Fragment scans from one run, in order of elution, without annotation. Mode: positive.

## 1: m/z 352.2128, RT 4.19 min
strong (>30%): 352.213
medium (5-30%): 274.108 302.100 306.136 321.109 321.146 334.130 335.125 335.160
weak (<5%): 120.082 150.056 180.102 201.092 245.119 246.114 289.111 292.120 293.112 307.130 320.115 333.147 334.165

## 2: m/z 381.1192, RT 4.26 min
strong (>30%): 95.050 101.061 105.071 120.082 145.102 159.081 164.071 173.097 180.103 187.076 215.108 243.104 289.111 303.133 318.136 321.144 345.138 349.140 350.128 363.115 363.157 364.140

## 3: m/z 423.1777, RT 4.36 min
strong (>30%): 70.066 86.097 102.056 110.061 120.082 136.076 227.107 229.087 331.124 345.102 345.144 346.132 359.120 363.115 374.124 377.170 378.157 391.154 405.125 405.171 406.153
medium (5-30%): 361.139

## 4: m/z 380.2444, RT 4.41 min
strong (>30%): 380.248
medium (5-30%): 86.097 349.141 362.121 363.158
weak (<5%): 111.045 120.081 136.076 173.097 180.103 187.112 196.098 201.091 229.087 274.109 317.106 321.146 335.115 335.158 348.112 362.162 363.115

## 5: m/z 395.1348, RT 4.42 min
strong (>30%): 72.082 120.081 124.076 171.150 196.098 201.091 215.107 227.108 289.112 317.107 318.136 331.120 332.115 335.121 345.145 349.132 363.116 363.159 376.143 377.128 377.177 378.120

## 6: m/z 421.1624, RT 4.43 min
strong (>30%): 389.131 403.144 421.157
medium (5-30%): 83.050 86.097 109.065 111.045 120.081 126.055 147.080 197.097 225.092 311.130 315.128 343.123 344.116 357.139 361.139 375.153 376.141 403.188 404.179

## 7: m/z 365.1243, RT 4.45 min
strong (>30%): 119.086 137.060 145.102 201.092 227.107 259.098 273.114 287.134 288.125 301.113 302.140 305.113 305.146 316.119 319.123 320.150 333.107 333.146 334.131 347.123 347.161 348.147

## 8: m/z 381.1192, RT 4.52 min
strong (>30%): 86.097 111.045 119.086 145.101 157.102 173.097 187.076 201.092 213.092 289.113 303.131 317.141 318.136 321.144 331.129 335.117 336.147 349.140 362.126 363.113 363.154 364.141

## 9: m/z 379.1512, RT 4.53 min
strong (>30%): 347.123 361.137 379.150
medium (5-30%): 83.050 86.097 95.050 120.081 151.076 185.097 203.107 227.108 273.111 315.126 316.121 319.126 320.117 333.142 347.161 360.149 361.181 362.121 362.162

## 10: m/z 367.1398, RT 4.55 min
strong (>30%): 136.076 157.102 159.081 215.107 229.087 243.103 262.109 290.104 303.127 307.126 308.114 317.112 318.098 321.138 322.132 334.133 335.124 335.162 349.138 349.180 350.125 350.163

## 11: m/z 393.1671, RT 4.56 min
strong (>30%): 120.081 375.154 393.164
medium (5-30%): 72.082 83.050 109.066 123.081 180.103 185.097 227.108 231.104 243.102 287.133 301.148 315.130 333.145 347.157 348.148 357.136 361.140 376.137 376.181

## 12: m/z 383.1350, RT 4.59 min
strong (>30%): 95.050 97.066 147.081 151.076 175.076 189.092 213.091 217.086 231.103 245.119 259.097 287.094 305.108 305.151 306.099 319.119 323.124 351.119 351.158 364.140 365.125 365.175

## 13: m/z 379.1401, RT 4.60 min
strong (>30%): 136.076 143.086 157.101 159.081 173.097 185.097 189.092 201.091 227.108 255.103 287.131 301.114 315.127 319.128 329.113 333.139 347.124 347.162 348.147 361.135 362.121 362.167

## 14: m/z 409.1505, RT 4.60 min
strong (>30%): 69.034 83.050 86.098 95.050 107.086 110.061 120.081 124.076 213.091 243.102 269.119 285.114 331.126 345.139 346.129 349.138 359.124 363.148 364.142 377.133 391.147 392.136

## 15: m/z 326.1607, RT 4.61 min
strong (>30%): 203.107 280.155 308.114 308.151 326.164
medium (5-30%): 59.050 74.025 89.061 95.086 119.086 120.081 161.097 175.112 177.091 191.107 234.112 248.092 248.129 266.102 280.119 290.104 294.099

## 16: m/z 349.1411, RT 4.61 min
strong (>30%): 158.082 317.114 317.151 331.127 349.138
medium (5-30%): 83.050 98.061 109.066 120.081 127.039 169.086 192.068 199.043 229.087 257.119 285.116 289.117 289.153 304.120 304.192 331.161 332.152

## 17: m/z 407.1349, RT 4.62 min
strong (>30%): 70.066 72.082 86.098 109.066 120.081 136.077 138.056 153.055 189.092 315.130 329.107 333.144 343.124 347.121 347.160 357.146 361.136 375.158 389.127 389.172 390.159 407.140

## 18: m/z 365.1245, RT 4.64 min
strong (>30%): 124.076 157.102 159.081 185.097 189.091 213.092 231.102 259.096 288.124 301.110 305.107 305.148 306.136 319.121 333.107 333.145 334.131 347.117 347.163 348.109 348.145 348.184

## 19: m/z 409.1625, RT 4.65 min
strong (>30%): 86.097 95.050 120.081 215.108 285.115 331.125 345.141 349.137 359.120 363.151 373.133 377.129 391.144 392.137 409.157
medium (5-30%): 72.082 136.077 180.103 213.091 231.102 303.126 332.115

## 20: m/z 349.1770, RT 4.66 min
strong (>30%): 349.178
medium (5-30%): 109.066 120.082 127.040 143.086 157.101 158.082 169.087 199.043 229.087 243.105 257.120 271.106 289.117 303.126 304.157 304.192 317.119 317.147 331.129 331.165 332.151

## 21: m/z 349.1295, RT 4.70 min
strong (>30%): 109.065 159.081 169.086 199.043 200.144 201.090 215.107 229.085 243.104 271.103 285.114 289.115 299.102 303.126 304.122 304.190 317.113 317.151 331.126 331.166 332.114 332.151

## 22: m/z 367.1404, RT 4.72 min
strong (>30%): 159.081 164.071 173.096 201.092 215.108 229.086 243.104 257.118 262.109 289.112 290.104 303.126 307.127 317.111 321.139 331.122 335.123 335.162 349.136 349.178 350.125 350.163

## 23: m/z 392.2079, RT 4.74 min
strong (>30%): 392.206
medium (5-30%): 83.050 105.071 109.065 111.045 123.081 135.081 149.024 201.091 213.091 215.107 227.107 241.123 253.122 315.128 329.143 333.141 347.156 361.139 374.166 375.062 375.154

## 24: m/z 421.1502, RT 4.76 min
strong (>30%): 70.066 86.097 95.050 105.071 109.066 126.056 138.056 149.060 152.071 211.113 343.125 344.115 357.137 361.138 375.149 376.144 385.135 389.126 389.173 403.144 404.136 421.156

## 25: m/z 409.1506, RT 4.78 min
strong (>30%): 86.098 120.082 135.082 215.108 239.109 243.103 271.100 304.120 331.126 345.139 349.138 363.152 377.130 391.145 392.176 409.149
medium (5-30%): 109.066 151.076 201.093 229.088 257.119 350.163

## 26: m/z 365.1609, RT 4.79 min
strong (>30%): 86.097 111.045 120.081 189.092 199.112 203.107 213.093 215.107 245.119 259.098 301.111 301.146 305.150 306.135 319.123 320.152 333.105 333.145 334.131 347.117 347.160 348.146

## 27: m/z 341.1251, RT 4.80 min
strong (>30%): 70.066 88.040 89.061 95.050 95.086 119.086 133.102 147.081 159.081 161.096 175.112 177.092 191.108 217.087 219.103 264.125 280.157 281.156 308.115 309.146 322.130 324.147

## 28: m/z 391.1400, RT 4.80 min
strong (>30%): 107.087 109.066 121.066 149.024 173.097 185.098 201.093 211.113 215.108 239.109 257.120 285.116 299.132 313.113 327.127 331.127 345.139 359.122 359.163 373.135 373.182 374.164

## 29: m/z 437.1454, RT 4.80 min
strong (>30%): 83.050 86.097 93.071 109.066 110.061 125.060 136.076 164.072 175.076 197.097 201.091 239.108 299.130 314.140 327.124 373.130 387.158 405.125 405.167 419.133 419.184 420.170

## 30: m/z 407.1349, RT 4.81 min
strong (>30%): 70.066 86.097 95.050 107.086 109.065 120.081 185.097 199.112 201.091 227.107 241.122 243.103 301.111 315.128 329.108 343.125 375.158 376.141 389.129 389.172 390.159 407.139

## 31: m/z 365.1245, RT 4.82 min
strong (>30%): 109.066 120.081 143.086 157.102 164.072 173.097 213.093 231.103 241.088 259.100 259.135 273.116 288.126 305.148 315.134 319.122 333.106 333.146 334.131 347.123 347.163 348.149

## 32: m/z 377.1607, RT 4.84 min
strong (>30%): 83.050 86.097 95.050 123.081 149.097 157.102 201.092 211.114 227.108 271.100 271.135 285.116 313.110 313.146 317.149 331.121 331.160 345.146 346.134 359.118 359.160 360.147

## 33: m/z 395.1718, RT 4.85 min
strong (>30%): 109.066 121.066 177.092 187.077 197.097 201.093 215.108 243.105 245.119 257.120 271.098 287.130 303.125 313.117 331.125 345.146 359.115 363.157 376.142 377.126 377.170 378.159

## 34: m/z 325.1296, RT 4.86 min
strong (>30%): 109.066 119.086 124.076 131.086 135.081 145.102 147.081 159.081 177.091 201.091 219.101 220.098 248.092 248.128 261.111 265.115 280.119 293.115 294.098 307.124 308.115 308.151

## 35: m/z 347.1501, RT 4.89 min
strong (>30%): 86.097 95.050 105.071 122.061 135.081 146.118 157.102 159.081 171.118 173.129 183.118 185.097 199.112 213.091 227.106 241.122 287.134 301.146 302.141 315.134 329.144 330.135

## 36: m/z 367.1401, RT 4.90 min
strong (>30%): 105.071 109.066 145.102 159.080 173.097 187.076 189.092 201.090 215.107 229.085 243.102 247.098 261.115 289.111 303.125 307.127 321.136 335.125 349.133 349.178 350.124 350.165

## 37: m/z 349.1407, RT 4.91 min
strong (>30%): 331.124 349.138
medium (5-30%): 122.061 124.076 137.061 157.103 173.097 188.092 199.112 201.092 215.108 229.088 243.100 285.115 289.115 303.127 304.122 316.192 317.114 317.150 331.167 332.152

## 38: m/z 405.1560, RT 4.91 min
strong (>30%): 70.066 79.055 95.050 107.087 109.066 153.056 157.102 161.097 163.076 201.092 225.092 227.107 285.115 299.130 313.111 327.126 345.139 359.153 360.149 373.138 387.151 388.143

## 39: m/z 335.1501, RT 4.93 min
strong (>30%): 119.086 137.060 145.101 157.102 161.096 173.096 185.097 187.112 201.091 215.107 229.085 229.122 243.100 258.113 275.098 289.113 289.142 303.097 303.135 317.110 317.145 318.135

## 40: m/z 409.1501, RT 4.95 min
strong (>30%): 69.034 83.050 86.097 95.050 135.081 213.092 215.107 243.102 257.117 271.099 285.113 313.110 331.122 332.115 345.136 349.133 363.149 373.130 377.133 391.145 392.136 409.148

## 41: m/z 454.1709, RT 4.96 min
strong (>30%): 69.035 83.050 95.050 111.045 114.092 119.086 121.066 135.081 151.076 173.097 227.107 241.124 269.117 331.120 359.113 373.131 377.130 422.145 423.140 435.180 436.162 437.151

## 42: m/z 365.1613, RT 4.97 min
strong (>30%): 157.102 164.071 171.118 173.097 187.112 213.092 227.106 231.101 243.103 273.115 287.130 288.124 301.145 305.150 319.121 320.152 333.108 333.145 334.129 347.117 347.159 348.146

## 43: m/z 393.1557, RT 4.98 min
strong (>30%): 83.050 119.086 124.076 157.102 163.076 185.097 213.092 215.108 227.108 241.123 255.103 269.119 287.130 315.129 329.105 329.141 333.143 347.152 357.136 361.139 375.151 376.139

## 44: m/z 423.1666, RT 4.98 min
strong (>30%): 83.050 109.065 120.082 121.066 163.076 173.097 175.076 229.086 239.107 241.086 285.113 327.126 331.124 345.140 346.132 359.115 373.137 387.146 391.152 405.168 406.152 423.164

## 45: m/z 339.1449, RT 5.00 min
strong (>30%): 59.050 81.071 109.065 119.086 121.065 141.091 161.097 173.097 175.112 177.092 189.091 201.091 215.108 234.113 262.109 280.119 290.103 294.135 307.130 308.114 321.138 322.130

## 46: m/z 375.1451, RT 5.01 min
strong (>30%): 69.034 70.066 83.050 86.097 88.076 107.086 119.086 121.065 147.080 156.103 174.114 206.117 213.091 227.107 241.123 255.102 269.118 302.196 315.129 329.140 357.135 358.131

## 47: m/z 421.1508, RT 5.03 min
strong (>30%): 86.098 98.061 99.045 105.071 109.066 111.044 120.082 145.102 187.077 213.091 225.092 227.107 273.114 297.113 343.124 357.136 375.148 389.172 403.145 403.184 404.174 421.154

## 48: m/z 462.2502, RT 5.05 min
strong (>30%): 462.252
medium (5-30%): 109.066 234.150 445.159
weak (<5%): 70.066 83.050 84.082 86.097 93.071 95.050 97.066 99.045 111.045 124.077 125.060 135.081 147.082 159.082 185.097 285.116 339.125 385.133

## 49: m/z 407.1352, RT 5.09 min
strong (>30%): 83.050 95.050 109.066 119.087 120.082 159.081 199.113 213.092 227.108 229.124 283.100 301.111 315.130 329.105 329.142 343.158 361.170 375.159 389.129 389.175 390.160 407.140

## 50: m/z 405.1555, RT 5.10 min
strong (>30%): 69.035 83.050 109.066 119.086 121.065 127.040 159.081 163.076 227.108 239.108 253.123 281.119 299.130 313.110 327.125 345.141 359.153 373.138 373.180 386.234 387.149 388.141

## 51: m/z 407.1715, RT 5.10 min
strong (>30%): 95.050 99.045 107.086 109.065 135.081 199.113 213.092 227.107 255.101 269.119 301.110 315.128 329.108 329.142 343.158 347.116 361.126 375.111 375.158 389.127 389.171 390.158

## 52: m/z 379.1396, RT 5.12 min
strong (>30%): 173.097 185.097 199.113 201.091 213.091 229.124 241.122 255.103 273.114 287.131 288.124 301.111 315.127 319.123 333.137 334.131 347.122 347.161 348.146 361.129 361.172 362.126

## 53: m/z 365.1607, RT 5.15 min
strong (>30%): 107.086 108.045 157.102 164.071 173.096 182.082 227.107 259.105 273.117 287.100 288.123 291.133 301.113 301.147 305.112 333.106 333.145 334.130 337.141 347.112 347.159 348.146

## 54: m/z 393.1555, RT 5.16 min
strong (>30%): 215.107 227.107 315.127 329.140 348.147 361.140 375.149 376.137 393.161
medium (5-30%): 86.097 95.050 109.066 185.097 241.123 243.103 269.118 273.113 287.130 316.120 330.136 333.140 347.154

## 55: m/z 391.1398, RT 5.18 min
strong (>30%): 83.050 109.066 119.086 120.082 121.065 123.081 149.024 197.097 239.108 241.123 285.114 294.244 299.129 313.109 331.123 331.163 345.136 359.120 359.163 373.128 373.180 374.162

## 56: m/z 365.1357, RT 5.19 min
strong (>30%): 365.135
medium (5-30%): 182.082 189.091 199.113 213.092 215.106 231.101 241.120 259.108 273.121 287.100 291.135 305.111 305.146 319.123 333.106 333.145 334.131 337.139 347.113 347.156 348.146

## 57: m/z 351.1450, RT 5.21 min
strong (>30%): 161.096 185.097 189.092 199.112 203.107 217.086 217.123 227.107 241.122 245.118 259.131 273.114 274.110 287.130 291.128 292.120 305.141 306.136 319.128 320.116 333.140 334.131

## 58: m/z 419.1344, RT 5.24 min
strong (>30%): 69.035 83.050 93.071 95.050 109.066 111.045 135.081 147.081 157.102 187.076 211.113 213.093 313.146 341.143 342.134 355.155 359.115 359.157 373.169 387.155 401.171 419.138

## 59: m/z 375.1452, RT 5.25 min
strong (>30%): 135.081 227.108 269.118 329.141 357.133 375.151
medium (5-30%): 79.055 83.050 93.071 95.050 95.086 105.071 131.086 161.097 225.128 239.107 255.102 283.135 297.114 311.130 315.127 343.125

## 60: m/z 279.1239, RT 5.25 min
strong (>30%): 105.071 107.086 119.086 131.086 145.102 149.024 149.096 159.081 173.096 177.091 191.107 201.091 205.085 215.107 219.100 220.097 233.116 234.112 248.129 261.115 262.109 262.145

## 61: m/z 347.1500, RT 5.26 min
strong (>30%): 83.050 93.071 99.045 107.086 109.066 121.065 163.076 183.117 199.112 213.092 213.127 215.107 227.108 241.122 255.139 269.119 287.132 301.110 301.145 316.120 329.104 329.148

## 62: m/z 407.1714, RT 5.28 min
strong (>30%): 83.050 93.071 120.082 135.081 161.097 201.092 213.092 239.107 241.123 243.103 255.140 257.118 269.120 283.100 283.134 301.111 315.129 329.141 343.123 375.115 375.158 389.168

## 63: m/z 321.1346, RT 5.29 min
strong (>30%): 135.080 145.102 157.102 159.081 171.117 173.096 187.112 189.091 201.091 215.107 229.124 243.100 257.118 261.119 262.109 275.130 276.125 289.118 289.155 290.140 303.129 304.120

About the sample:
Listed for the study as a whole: Synechococcus, environmental samples
Acquired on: Q Exactive
Method: Pos mode, MS2
Data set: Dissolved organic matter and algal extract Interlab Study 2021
